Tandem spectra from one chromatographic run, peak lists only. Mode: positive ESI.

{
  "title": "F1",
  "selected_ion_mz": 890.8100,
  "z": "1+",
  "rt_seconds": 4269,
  "MZ": [591.750, 590.758, 874.068, 605.745, 604.782, 589.777, 873.277, 603.766, 592.748, 619.765],
  "RelativeIntensity": [100, 90, 57, 51, 49, 29, 23, 18, 10, 10]
}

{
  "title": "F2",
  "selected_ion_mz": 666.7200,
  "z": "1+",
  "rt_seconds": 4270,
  "MZ": [357.391, 356.389, 358.395, 353.397, 352.392, 339.380, 338.378, 647.724, 648.736, 311.297],
  "RelativeIntensity": [100, 75, 37, 37, 24, 22, 21, 14, 12, 12]
}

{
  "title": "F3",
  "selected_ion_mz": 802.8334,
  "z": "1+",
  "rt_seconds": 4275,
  "MZ": [786.070, 610.033, 787.096, 768.064, 747.941, 609.141, 757.955, 549.872, 481.737, 743.880],
  "RelativeIntensity": [100, 42, 28, 12, 12, 6, 6, 6, 6, 6]
}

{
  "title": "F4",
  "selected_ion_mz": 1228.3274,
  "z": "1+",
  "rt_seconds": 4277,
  "MZ": [609.877, 608.871, 621.922, 620.927, 680.844, 652.733, 624.807, 1211.783, 653.754, 668.818],
  "RelativeIntensity": [100, 92, 92, 87, 63, 59, 58, 28, 26, 21]
}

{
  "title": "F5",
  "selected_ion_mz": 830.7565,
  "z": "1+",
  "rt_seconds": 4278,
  "MZ": [813.131, 775.018, 573.701, 634.942, 774.155, 812.123, 574.790, 814.030, 547.791, 771.159],
  "RelativeIntensity": [100, 53, 31, 23, 20, 19, 9, 9, 8, 7]
}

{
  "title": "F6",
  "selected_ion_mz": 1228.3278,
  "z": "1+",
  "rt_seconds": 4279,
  "MZ": [620.934, 609.048, 1210.612, 652.883, 667.172, 624.898, 890.041, 640.019, 1168.403, 668.029],
  "RelativeIntensity": [100, 56, 21, 21, 20, 19, 14, 13, 10, 9]
}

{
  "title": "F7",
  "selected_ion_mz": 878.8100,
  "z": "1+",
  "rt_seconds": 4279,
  "MZ": [579.711, 578.692, 605.736, 604.729, 862.117, 577.770, 861.168, 692.981, 822.910, 603.812],
  "RelativeIntensity": [100, 94, 42, 35, 34, 30, 20, 13, 13, 13]
}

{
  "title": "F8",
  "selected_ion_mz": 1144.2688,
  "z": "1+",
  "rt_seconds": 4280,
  "MZ": [1126.539, 582.769, 1084.380, 1088.418, 1112.252, 700.071, 1056.178, 583.551, 584.219, 954.332],
  "RelativeIntensity": [100, 51, 41, 29, 27, 23, 21, 19, 18, 17]
}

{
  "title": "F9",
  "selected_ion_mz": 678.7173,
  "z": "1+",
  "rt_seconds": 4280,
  "MZ": [323.331, 338.378, 426.394, 356.388, 328.357, 103.039, 352.394, 380.388, 648.702, 354.373],
  "RelativeIntensity": [100, 49, 19, 14, 8, 7, 6, 5, 4, 4]
}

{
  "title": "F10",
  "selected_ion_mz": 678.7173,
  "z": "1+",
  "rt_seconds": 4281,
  "MZ": [661.883, 660.954, 426.481, 648.987, 660.211, 324.376, 620.896, 440.415, 618.838, 622.787],
  "RelativeIntensity": [100, 96, 48, 33, 27, 20, 14, 13, 12, 11]
}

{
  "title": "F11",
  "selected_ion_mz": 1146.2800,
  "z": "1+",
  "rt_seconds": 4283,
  "MZ": [608.895, 538.795, 1128.459, 594.966, 1088.370, 610.033, 552.808],
  "RelativeIntensity": [100, 38, 13, 12, 6, 3, 3]
}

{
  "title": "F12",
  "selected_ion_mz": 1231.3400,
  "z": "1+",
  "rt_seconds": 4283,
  "MZ": [608.669, 622.684, 609.672, 623.689, 356.393, 1161.057, 210.039, 332.207, 154.824, 494.438],
  "RelativeIntensity": [100, 96, 94, 90, 5, 5, 4, 3, 3, 3]
}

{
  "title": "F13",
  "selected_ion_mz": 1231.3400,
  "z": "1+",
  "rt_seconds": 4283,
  "MZ": [623.914, 622.914, 608.908, 609.892, 625.097],
  "RelativeIntensity": [100, 89, 77, 74, 3]
}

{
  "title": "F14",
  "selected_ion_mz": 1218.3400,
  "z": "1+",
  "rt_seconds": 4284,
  "MZ": [609.672, 610.676, 608.669],
  "RelativeIntensity": [100, 53, 53]
}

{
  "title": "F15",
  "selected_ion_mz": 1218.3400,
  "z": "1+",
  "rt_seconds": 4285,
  "MZ": [609.887, 610.852, 608.914, 611.565],
  "RelativeIntensity": [100, 52, 50, 3]
}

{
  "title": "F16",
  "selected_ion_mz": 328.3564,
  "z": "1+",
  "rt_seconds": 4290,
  "MZ": [210.894, 228.781, 181.861, 250.156, 99.091, 316.747, 326.309, 257.290, 317.695],
  "RelativeIntensity": [100, 76, 41, 28, 26, 17, 16, 15, 10]
}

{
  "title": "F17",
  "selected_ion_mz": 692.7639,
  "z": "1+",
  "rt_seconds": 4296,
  "MZ": [675.782, 674.119],
  "RelativeIntensity": [100, 6]
}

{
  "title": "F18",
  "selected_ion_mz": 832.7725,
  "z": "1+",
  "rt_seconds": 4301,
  "MZ": [814.887, 184.073, 144.000, 561.691, 189.174, 458.742, 99.119, 192.909, 152.831, 223.274],
  "RelativeIntensity": [100, 70, 36, 33, 33, 31, 31, 30, 29, 26]
}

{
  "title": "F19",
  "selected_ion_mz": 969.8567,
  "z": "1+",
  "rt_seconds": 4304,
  "MZ": [952.347, 951.298, 953.256, 934.305, 914.177, 910.175, 668.905, 650.819, 912.302, 938.162],
  "RelativeIntensity": [100, 49, 22, 11, 11, 10, 9, 8, 7, 6]
}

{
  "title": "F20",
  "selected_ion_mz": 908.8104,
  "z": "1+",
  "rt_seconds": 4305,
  "MZ": [625.760, 651.749, 623.749, 626.751, 627.774, 624.780, 599.783, 853.029, 652.774, 628.856],
  "RelativeIntensity": [100, 31, 30, 29, 23, 15, 15, 14, 12, 12]
}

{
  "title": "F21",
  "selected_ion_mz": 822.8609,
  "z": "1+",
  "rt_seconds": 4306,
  "MZ": [804.904, 549.608, 577.674, 523.648, 758.079, 806.039, 551.728, 767.024, 788.031, 735.035],
  "RelativeIntensity": [100, 55, 39, 34, 31, 27, 23, 19, 15, 15]
}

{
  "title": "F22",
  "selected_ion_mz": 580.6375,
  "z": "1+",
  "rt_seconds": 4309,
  "MZ": [562.931, 563.839],
  "RelativeIntensity": [100, 69]
}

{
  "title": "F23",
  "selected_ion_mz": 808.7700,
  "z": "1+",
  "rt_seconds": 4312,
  "MZ": [791.209, 753.925, 790.516, 774.169, 792.084, 773.272, 760.117, 752.952, 772.507, 509.824],
  "RelativeIntensity": [100, 15, 14, 12, 9, 7, 7, 6, 5, 4]
}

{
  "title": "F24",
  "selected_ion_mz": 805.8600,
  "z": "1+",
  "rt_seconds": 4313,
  "MZ": [788.105, 789.201, 771.084, 787.290, 745.990, 437.432, 750.152, 537.887, 506.778, 770.028],
  "RelativeIntensity": [100, 76, 28, 23, 11, 10, 10, 8, 8, 7]
}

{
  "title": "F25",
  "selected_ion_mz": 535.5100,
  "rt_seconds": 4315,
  "MZ": [517.725, 281.274, 516.768, 499.740, 518.674, 135.177, 295.317],
  "RelativeIntensity": [100, 72, 26, 20, 19, 16, 16]
}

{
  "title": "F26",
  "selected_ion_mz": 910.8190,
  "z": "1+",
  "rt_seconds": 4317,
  "MZ": [123.117, 109.101, 892.923, 627.531, 97.102, 635.690, 137.132, 891.916, 107.086, 184.073],
  "RelativeIntensity": [100, 89, 69, 49, 43, 41, 39, 35, 34, 32]
}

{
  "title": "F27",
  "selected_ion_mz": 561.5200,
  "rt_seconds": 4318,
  "MZ": [543.751, 123.139, 543.097, 544.633, 505.780, 165.194, 153.066, 135.144, 137.170, 193.206],
  "RelativeIntensity": [100, 8, 8, 7, 5, 5, 4, 4, 4, 4]
}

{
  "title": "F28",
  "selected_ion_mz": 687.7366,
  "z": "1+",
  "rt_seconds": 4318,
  "MZ": [669.924, 603.918, 547.851, 589.926, 561.801, 463.752, 631.931, 477.729, 491.781, 505.775],
  "RelativeIntensity": [100, 11, 10, 10, 10, 10, 10, 10, 10, 9]
}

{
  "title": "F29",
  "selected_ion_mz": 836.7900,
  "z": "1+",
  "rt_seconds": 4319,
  "MZ": [819.217, 818.440, 781.016, 820.131, 563.648, 537.735, 535.809, 778.995, 805.023, 568.945],
  "RelativeIntensity": [100, 42, 34, 29, 26, 25, 21, 14, 12, 11]
}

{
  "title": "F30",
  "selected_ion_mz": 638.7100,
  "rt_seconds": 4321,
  "MZ": [620.028, 620.997],
  "RelativeIntensity": [100, 12]
}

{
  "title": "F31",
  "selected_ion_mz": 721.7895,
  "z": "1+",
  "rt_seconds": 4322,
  "MZ": [704.954, 704.054, 703.084, 661.895, 663.957, 634.977],
  "RelativeIntensity": [100, 84, 60, 12, 10, 9]
}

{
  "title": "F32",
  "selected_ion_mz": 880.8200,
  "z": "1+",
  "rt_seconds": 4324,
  "MZ": [579.736, 578.729, 607.753, 581.726, 606.770, 580.730, 577.783, 864.064, 605.849, 553.719],
  "RelativeIntensity": [100, 78, 78, 67, 67, 65, 23, 21, 17, 14]
}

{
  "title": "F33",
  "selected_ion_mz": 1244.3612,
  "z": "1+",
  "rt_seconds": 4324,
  "MZ": [637.704, 609.673, 608.669, 638.708, 636.700, 610.677],
  "RelativeIntensity": [100, 98, 53, 52, 45, 43]
}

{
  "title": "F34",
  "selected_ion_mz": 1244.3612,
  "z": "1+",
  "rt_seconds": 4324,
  "MZ": [637.944, 609.916, 636.974, 608.937, 638.927, 610.880],
  "RelativeIntensity": [100, 88, 51, 49, 48, 43]
}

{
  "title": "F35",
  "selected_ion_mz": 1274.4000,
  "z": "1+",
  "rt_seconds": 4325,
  "MZ": [637.705, 638.708, 636.701],
  "RelativeIntensity": [100, 53, 47]
}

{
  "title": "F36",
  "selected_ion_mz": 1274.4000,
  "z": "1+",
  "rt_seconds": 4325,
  "MZ": [637.936, 637.047, 638.915],
  "RelativeIntensity": [100, 61, 45]
}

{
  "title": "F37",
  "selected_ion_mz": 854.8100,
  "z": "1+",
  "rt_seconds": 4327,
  "MZ": [581.777, 580.790, 553.728, 552.740, 551.743, 579.801, 837.125, 609.836, 836.203],
  "RelativeIntensity": [100, 89, 60, 59, 23, 22, 6, 3, 3]
}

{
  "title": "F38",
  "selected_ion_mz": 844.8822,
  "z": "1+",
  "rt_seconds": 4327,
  "MZ": [828.101, 609.898, 829.181, 608.929, 790.041, 589.817, 810.077, 811.167, 562.700, 591.798],
  "RelativeIntensity": [100, 73, 46, 21, 18, 18, 16, 9, 8, 7]
}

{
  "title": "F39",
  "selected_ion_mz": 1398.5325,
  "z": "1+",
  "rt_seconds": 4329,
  "MZ": [763.845, 762.842, 636.701, 637.705, 506.564],
  "RelativeIntensity": [100, 86, 13, 10, 3]
}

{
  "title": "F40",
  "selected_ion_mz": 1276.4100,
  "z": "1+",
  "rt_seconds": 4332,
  "MZ": [638.708, 637.704, 639.711, 640.715, 636.701],
  "RelativeIntensity": [100, 70, 68, 15, 13]
}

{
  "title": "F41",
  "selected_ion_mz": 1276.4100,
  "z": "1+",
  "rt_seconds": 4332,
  "MZ": [638.941, 637.958, 639.937, 636.990, 640.938],
  "RelativeIntensity": [100, 68, 64, 18, 16]
}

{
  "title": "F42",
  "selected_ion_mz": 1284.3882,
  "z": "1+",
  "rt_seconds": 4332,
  "MZ": [649.055, 636.997, 680.866, 681.910, 622.957, 1266.688, 653.875, 723.989, 722.861, 652.867],
  "RelativeIntensity": [100, 92, 39, 30, 18, 15, 15, 14, 13, 12]
}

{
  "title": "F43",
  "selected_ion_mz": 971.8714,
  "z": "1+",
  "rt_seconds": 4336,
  "MZ": [954.237, 953.266, 955.204, 916.164, 914.221, 936.336, 448.732, 925.309, 911.272, 670.849],
  "RelativeIntensity": [100, 70, 29, 14, 11, 9, 8, 8, 7, 7]
}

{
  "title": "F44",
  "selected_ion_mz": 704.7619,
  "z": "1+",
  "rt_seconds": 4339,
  "MZ": [687.023, 687.984, 685.981, 670.018, 635.035, 663.040, 668.957, 184.170, 677.088, 644.900],
  "RelativeIntensity": [100, 83, 14, 14, 13, 11, 9, 9, 7, 7]
}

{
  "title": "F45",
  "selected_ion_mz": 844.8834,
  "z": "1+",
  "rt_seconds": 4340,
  "MZ": [608.886, 827.166, 789.043, 828.136, 659.795, 810.160, 826.408, 788.081, 813.117, 576.862],
  "RelativeIntensity": [100, 83, 48, 34, 22, 17, 11, 7, 6, 6]
}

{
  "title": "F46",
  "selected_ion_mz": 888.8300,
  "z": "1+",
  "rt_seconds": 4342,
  "MZ": [604.786, 605.786, 871.196, 872.138, 832.167, 603.796, 833.166, 870.310, 606.802, 831.136],
  "RelativeIntensity": [100, 99, 65, 52, 48, 46, 25, 21, 17, 10]
}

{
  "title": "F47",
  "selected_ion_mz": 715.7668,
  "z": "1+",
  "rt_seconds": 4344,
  "MZ": [697.950, 474.656, 631.906, 698.933, 696.970, 589.801, 533.663, 547.832, 645.936, 561.887],
  "RelativeIntensity": [100, 11, 10, 10, 9, 9, 8, 8, 8, 8]
}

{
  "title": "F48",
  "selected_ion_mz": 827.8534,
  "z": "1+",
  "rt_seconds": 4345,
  "MZ": [810.065, 575.666, 792.100, 770.126, 772.047, 407.467, 782.170, 323.396, 811.111, 716.022],
  "RelativeIntensity": [100, 12, 7, 6, 5, 5, 5, 4, 4, 4]
}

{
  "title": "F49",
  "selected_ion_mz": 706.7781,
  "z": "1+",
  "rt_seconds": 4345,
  "MZ": [689.011, 689.940, 426.513, 688.029, 660.931, 184.151, 663.925, 636.131, 646.929, 665.043],
  "RelativeIntensity": [100, 86, 14, 13, 11, 9, 8, 8, 7, 6]
}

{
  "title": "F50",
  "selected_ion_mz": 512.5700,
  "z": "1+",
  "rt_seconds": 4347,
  "MZ": [358.395, 357.392, 356.389],
  "RelativeIntensity": [100, 98, 23]
}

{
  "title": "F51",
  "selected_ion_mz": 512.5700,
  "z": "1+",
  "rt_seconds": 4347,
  "MZ": [494.653, 495.661, 385.763, 493.903, 400.667, 352.809, 435.497, 477.705, 345.139, 458.313],
  "RelativeIntensity": [100, 59, 15, 15, 12, 11, 7, 6, 5, 5]
}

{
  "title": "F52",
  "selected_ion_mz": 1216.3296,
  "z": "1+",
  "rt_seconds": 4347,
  "MZ": [636.701, 580.639, 608.669, 352.394],
  "RelativeIntensity": [100, 94, 92, 4]
}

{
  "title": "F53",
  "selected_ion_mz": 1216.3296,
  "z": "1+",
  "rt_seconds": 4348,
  "MZ": [636.905, 608.893, 580.812, 637.888],
  "RelativeIntensity": [100, 89, 83, 3]
}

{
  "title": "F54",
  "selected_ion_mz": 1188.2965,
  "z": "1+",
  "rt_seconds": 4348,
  "MZ": [636.701, 552.607, 296.331, 580.639, 608.669, 324.362, 352.394, 618.690, 534.597],
  "RelativeIntensity": [100, 92, 22, 17, 17, 12, 11, 7, 6]
}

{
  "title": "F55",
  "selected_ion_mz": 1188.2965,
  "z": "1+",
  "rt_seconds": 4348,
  "MZ": [636.955, 552.839, 608.907, 580.880, 637.895],
  "RelativeIntensity": [100, 67, 14, 13, 3]
}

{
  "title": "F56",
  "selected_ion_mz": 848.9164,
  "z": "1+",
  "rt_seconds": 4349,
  "MZ": [831.188, 832.132, 814.181, 577.812, 549.875, 575.747, 549.261, 793.893, 830.271, 796.185],
  "RelativeIntensity": [100, 78, 53, 22, 19, 17, 16, 16, 12, 11]
}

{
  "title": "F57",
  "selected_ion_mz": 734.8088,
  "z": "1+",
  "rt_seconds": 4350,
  "MZ": [718.032, 717.375, 716.273],
  "RelativeIntensity": [100, 34, 8]
}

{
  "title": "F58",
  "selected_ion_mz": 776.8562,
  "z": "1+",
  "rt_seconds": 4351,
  "MZ": [776.858, 520.581, 758.848, 534.597, 296.331, 562.628, 492.550, 464.519, 548.612, 282.316],
  "RelativeIntensity": [100, 36, 17, 16, 6, 4, 4, 4, 4, 4]
}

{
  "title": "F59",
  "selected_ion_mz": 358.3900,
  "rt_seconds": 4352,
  "MZ": [341.244, 338.666, 341.918, 267.207, 132.030, 100.945, 343.352, 255.248, 309.102, 286.326],
  "RelativeIntensity": [100, 80, 26, 11, 5, 5, 4, 4, 3, 3]
}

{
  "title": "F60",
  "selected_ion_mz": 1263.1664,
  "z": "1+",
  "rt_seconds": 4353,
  "MZ": [652.936, 680.856, 1245.722, 1151.534, 1244.603, 702.966, 1091.084, 1233.370, 603.721, 1107.584],
  "RelativeIntensity": [100, 51, 46, 44, 23, 23, 21, 20, 19, 19]
}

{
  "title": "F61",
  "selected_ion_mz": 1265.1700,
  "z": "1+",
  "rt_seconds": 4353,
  "MZ": [652.849, 680.786, 1247.670, 1248.888, 678.928, 1205.328, 654.807, 681.905, 1246.726, 704.034],
  "RelativeIntensity": [100, 58, 44, 27, 18, 17, 17, 14, 14, 13]
}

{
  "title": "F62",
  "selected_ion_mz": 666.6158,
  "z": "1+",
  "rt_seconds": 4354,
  "MZ": [353.397, 352.393, 647.725, 357.391, 356.389, 648.728, 354.400, 338.380, 272.296, 300.326],
  "RelativeIntensity": [100, 84, 65, 25, 20, 19, 18, 13, 11, 8]
}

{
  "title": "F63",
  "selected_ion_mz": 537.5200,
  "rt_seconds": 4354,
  "MZ": [281.293, 520.117, 504.380, 155.198, 518.840, 169.157, 141.119, 520.869, 449.918, 301.692],
  "RelativeIntensity": [100, 96, 34, 23, 19, 15, 15, 11, 10, 8]
}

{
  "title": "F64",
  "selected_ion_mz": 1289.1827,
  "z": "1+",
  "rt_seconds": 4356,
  "MZ": [1276.287, 702.978, 1060.753, 1163.417, 1272.350, 994.108, 1164.412, 1126.941, 1232.787, 865.976],
  "RelativeIntensity": [100, 53, 36, 35, 32, 30, 30, 26, 26, 25]
}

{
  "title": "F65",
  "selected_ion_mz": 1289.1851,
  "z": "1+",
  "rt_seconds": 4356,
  "MZ": [652.996, 637.897, 680.916, 1271.648, 639.299, 702.872, 1254.767, 650.920, 1175.703, 678.797],
  "RelativeIntensity": [100, 67, 57, 56, 41, 36, 36, 33, 31, 30]
}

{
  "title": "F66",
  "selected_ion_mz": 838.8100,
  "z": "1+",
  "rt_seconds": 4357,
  "MZ": [821.136, 822.095, 791.854, 565.765, 707.972, 537.714, 783.084, 819.960, 551.726, 539.722],
  "RelativeIntensity": [100, 39, 25, 23, 17, 13, 11, 10, 8, 7]
}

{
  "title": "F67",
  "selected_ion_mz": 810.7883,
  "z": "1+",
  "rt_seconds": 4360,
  "MZ": [517.443, 184.073, 792.828, 135.080, 201.127, 149.096, 97.101, 552.165, 356.384, 658.573],
  "RelativeIntensity": [100, 90, 83, 71, 43, 42, 32, 30, 29, 27]
}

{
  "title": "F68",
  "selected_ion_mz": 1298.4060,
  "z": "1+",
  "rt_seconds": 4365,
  "MZ": [662.715, 636.701, 352.393, 324.361, 737.641, 1268.695, 350.380, 644.701, 695.596, 618.687],
  "RelativeIntensity": [100, 96, 14, 10, 10, 7, 7, 6, 6, 5]
}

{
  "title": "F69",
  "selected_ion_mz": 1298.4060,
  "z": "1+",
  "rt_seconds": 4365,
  "MZ": [662.974, 636.942, 738.003, 1280.678, 736.914, 710.929, 695.945, 663.751, 709.892, 765.961],
  "RelativeIntensity": [100, 95, 10, 7, 5, 4, 4, 3, 3, 3]
}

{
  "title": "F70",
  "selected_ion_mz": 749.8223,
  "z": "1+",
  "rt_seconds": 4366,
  "MZ": [733.023, 732.158, 731.179, 301.363, 381.422, 720.072, 565.928, 525.697, 691.710],
  "RelativeIntensity": [100, 85, 44, 10, 8, 8, 7, 5, 5]
}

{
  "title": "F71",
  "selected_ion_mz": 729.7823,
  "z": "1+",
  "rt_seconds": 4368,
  "MZ": [711.982, 711.079, 561.770, 460.706, 603.814, 703.005, 477.653, 631.881, 547.689, 645.922],
  "RelativeIntensity": [100, 12, 12, 11, 11, 11, 10, 10, 10, 9]
}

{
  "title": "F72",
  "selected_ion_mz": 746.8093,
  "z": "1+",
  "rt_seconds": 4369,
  "MZ": [564.891, 729.077, 730.031, 605.805, 728.163, 712.077, 184.116, 711.033, 689.018, 649.034],
  "RelativeIntensity": [100, 60, 49, 22, 8, 8, 6, 6, 4, 3]
}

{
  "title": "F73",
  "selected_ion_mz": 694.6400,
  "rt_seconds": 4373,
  "MZ": [356.388, 357.392, 282.316, 353.396, 338.378, 675.759, 339.381, 358.396, 352.391, 284.332],
  "RelativeIntensity": [100, 100, 24, 19, 19, 16, 14, 13, 13, 5]
}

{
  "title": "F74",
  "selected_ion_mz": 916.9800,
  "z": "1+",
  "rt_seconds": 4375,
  "MZ": [899.294, 900.185, 898.344, 564.740, 565.779, 632.831, 617.867, 858.979, 861.134, 882.236],
  "RelativeIntensity": [100, 97, 24, 19, 17, 12, 11, 10, 9, 9]
}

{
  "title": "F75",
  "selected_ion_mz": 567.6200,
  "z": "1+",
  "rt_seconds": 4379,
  "MZ": [436.710, 478.770, 437.696, 479.773, 548.844, 438.710, 396.671, 549.789],
  "RelativeIntensity": [100, 40, 38, 19, 14, 12, 10, 8]
}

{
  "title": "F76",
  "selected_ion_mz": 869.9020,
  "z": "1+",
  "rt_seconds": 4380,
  "MZ": [852.144, 834.147, 811.978, 851.194, 814.130, 828.172, 853.113, 824.194, 794.185, 782.167],
  "RelativeIntensity": [100, 10, 9, 9, 7, 6, 6, 5, 4, 4]
}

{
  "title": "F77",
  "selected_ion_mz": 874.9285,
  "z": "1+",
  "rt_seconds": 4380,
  "MZ": [840.186, 857.214, 858.151, 856.236, 575.817, 639.054, 550.821, 822.236, 638.050, 839.224],
  "RelativeIntensity": [100, 92, 32, 28, 26, 18, 12, 10, 10, 8]
}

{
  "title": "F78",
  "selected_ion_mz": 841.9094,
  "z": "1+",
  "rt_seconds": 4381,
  "MZ": [824.167, 825.212, 823.317, 786.167, 184.200, 806.089, 810.110, 744.126, 785.202, 784.069],
  "RelativeIntensity": [100, 10, 10, 8, 6, 6, 5, 4, 4, 4]
}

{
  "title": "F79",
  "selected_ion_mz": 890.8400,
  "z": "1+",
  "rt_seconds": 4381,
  "MZ": [873.209, 874.144, 872.218, 856.236, 566.854, 622.885, 606.747, 607.739, 855.235, 844.220],
  "RelativeIntensity": [100, 58, 56, 31, 31, 23, 23, 22, 18, 16]
}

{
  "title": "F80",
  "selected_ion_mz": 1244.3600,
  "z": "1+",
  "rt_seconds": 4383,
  "MZ": [636.700, 608.669, 664.731, 580.638, 352.393, 296.331, 324.362, 590.659, 618.690, 356.388],
  "RelativeIntensity": [100, 96, 36, 32, 25, 12, 10, 7, 6, 3]
}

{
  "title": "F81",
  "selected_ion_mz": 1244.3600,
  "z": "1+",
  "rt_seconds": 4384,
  "MZ": [636.918, 608.928, 664.996, 580.894, 637.569, 609.928],
  "RelativeIntensity": [100, 95, 45, 29, 8, 3]
}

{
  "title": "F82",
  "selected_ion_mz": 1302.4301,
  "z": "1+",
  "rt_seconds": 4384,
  "MZ": [665.736, 637.705, 666.740, 636.701, 664.732, 638.708, 352.394, 353.397],
  "RelativeIntensity": [100, 98, 52, 49, 48, 44, 5, 4]
}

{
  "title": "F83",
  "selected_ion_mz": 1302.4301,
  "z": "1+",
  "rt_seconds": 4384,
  "MZ": [665.951, 637.934, 665.016, 636.965, 666.911, 638.923],
  "RelativeIntensity": [100, 94, 61, 59, 40, 37]
}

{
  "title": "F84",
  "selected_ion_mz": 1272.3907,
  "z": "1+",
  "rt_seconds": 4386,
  "MZ": [664.732, 608.669, 636.701, 352.393],
  "RelativeIntensity": [100, 94, 58, 7]
}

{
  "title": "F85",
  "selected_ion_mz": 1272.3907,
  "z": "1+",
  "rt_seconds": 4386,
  "MZ": [664.949, 608.864, 636.911],
  "RelativeIntensity": [100, 79, 48]
}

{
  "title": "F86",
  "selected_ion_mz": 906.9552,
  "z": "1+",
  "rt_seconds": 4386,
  "MZ": [605.833, 889.206, 607.847, 635.803, 633.856, 890.160, 872.117, 606.888, 888.214, 842.162],
  "RelativeIntensity": [100, 66, 54, 35, 35, 29, 25, 23, 23, 19]
}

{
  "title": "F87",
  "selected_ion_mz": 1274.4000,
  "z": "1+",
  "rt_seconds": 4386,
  "MZ": [665.735, 609.673, 608.669, 666.739, 637.704, 664.732, 610.677, 352.393, 353.396, 638.708],
  "RelativeIntensity": [100, 98, 56, 54, 49, 45, 41, 37, 28, 26]
}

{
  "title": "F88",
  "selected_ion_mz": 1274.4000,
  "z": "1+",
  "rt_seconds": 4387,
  "MZ": [665.951, 609.893, 664.958, 666.953, 608.904, 637.918, 610.869, 636.926, 638.899],
  "RelativeIntensity": [100, 79, 55, 51, 46, 40, 31, 24, 19]
}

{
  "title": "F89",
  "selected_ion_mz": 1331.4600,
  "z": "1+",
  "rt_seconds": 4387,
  "MZ": [665.736, 666.739, 667.742, 664.732, 353.397, 352.394],
  "RelativeIntensity": [100, 98, 33, 33, 4, 3]
}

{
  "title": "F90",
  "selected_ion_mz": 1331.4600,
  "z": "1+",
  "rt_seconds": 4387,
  "MZ": [666.031, 666.943, 665.108, 667.945],
  "RelativeIntensity": [100, 77, 45, 21]
}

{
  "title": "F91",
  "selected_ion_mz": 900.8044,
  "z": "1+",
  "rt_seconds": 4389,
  "MZ": [664.959, 883.248, 882.257],
  "RelativeIntensity": [100, 8, 5]
}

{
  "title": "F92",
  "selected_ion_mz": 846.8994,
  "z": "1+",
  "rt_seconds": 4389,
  "MZ": [830.149, 829.185, 547.822, 812.121, 575.830, 734.094, 491.837, 828.300, 661.881],
  "RelativeIntensity": [100, 27, 8, 6, 4, 4, 3, 3, 3]
}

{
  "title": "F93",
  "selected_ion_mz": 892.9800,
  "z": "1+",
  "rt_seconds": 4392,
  "MZ": [892.973, 837.715, 97.101, 143.107, 874.918, 471.762, 564.671, 109.101, 141.951, 136.968],
  "RelativeIntensity": [100, 9, 8, 8, 7, 5, 5, 5, 5, 5]
}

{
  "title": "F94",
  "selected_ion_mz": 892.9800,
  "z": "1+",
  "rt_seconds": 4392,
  "MZ": [875.249, 858.179, 838.028, 857.227, 874.360, 876.138, 593.842, 837.107, 592.946],
  "RelativeIntensity": [100, 15, 12, 10, 8, 8, 4, 3, 3]
}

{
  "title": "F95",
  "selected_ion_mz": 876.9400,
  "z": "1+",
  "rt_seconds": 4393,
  "MZ": [842.174, 860.145, 577.731, 859.189, 603.764, 576.860, 824.266, 841.287, 575.845, 858.276],
  "RelativeIntensity": [100, 69, 42, 40, 16, 11, 10, 9, 7, 6]
}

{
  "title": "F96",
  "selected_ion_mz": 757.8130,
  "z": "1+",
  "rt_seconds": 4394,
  "MZ": [740.012, 645.902, 603.952, 673.985, 688.034, 617.916, 505.742, 561.919, 575.903, 547.751],
  "RelativeIntensity": [100, 12, 11, 11, 10, 10, 10, 10, 9, 9]
}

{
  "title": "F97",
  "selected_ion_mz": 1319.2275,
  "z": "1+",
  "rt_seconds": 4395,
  "MZ": [653.026, 1301.411, 654.078, 666.946, 668.013, 1259.672, 655.106, 666.091, 652.067, 710.925],
  "RelativeIntensity": [100, 69, 51, 48, 43, 38, 38, 34, 30, 27]
}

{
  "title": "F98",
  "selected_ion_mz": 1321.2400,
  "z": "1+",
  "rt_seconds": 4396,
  "MZ": [736.862, 708.883, 1303.552, 734.872, 709.883, 1257.497, 1302.603, 680.890, 733.066, 681.824],
  "RelativeIntensity": [100, 24, 21, 17, 8, 7, 6, 6, 4, 4]
}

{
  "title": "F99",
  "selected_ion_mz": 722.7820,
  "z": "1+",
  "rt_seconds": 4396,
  "MZ": [594.653, 356.386, 338.374, 184.073, 624.642, 354.379, 325.350, 310.348, 597.793, 328.361],
  "RelativeIntensity": [100, 11, 9, 8, 8, 7, 7, 7, 6, 6]
}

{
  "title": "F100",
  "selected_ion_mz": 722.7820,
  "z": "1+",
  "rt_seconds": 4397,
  "MZ": [594.860, 705.807, 704.879, 704.194, 666.948, 706.844, 668.005, 625.970, 662.981, 677.009],
  "RelativeIntensity": [100, 61, 39, 18, 16, 13, 12, 10, 9, 9]
}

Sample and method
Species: Homo sapiens
MS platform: LTQ Orbitrap Velos
Time: 36 h
Method: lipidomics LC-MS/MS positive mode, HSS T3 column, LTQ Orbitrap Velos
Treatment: icMERS-CoV infection
Material: primary human airway epithelial cells
Study: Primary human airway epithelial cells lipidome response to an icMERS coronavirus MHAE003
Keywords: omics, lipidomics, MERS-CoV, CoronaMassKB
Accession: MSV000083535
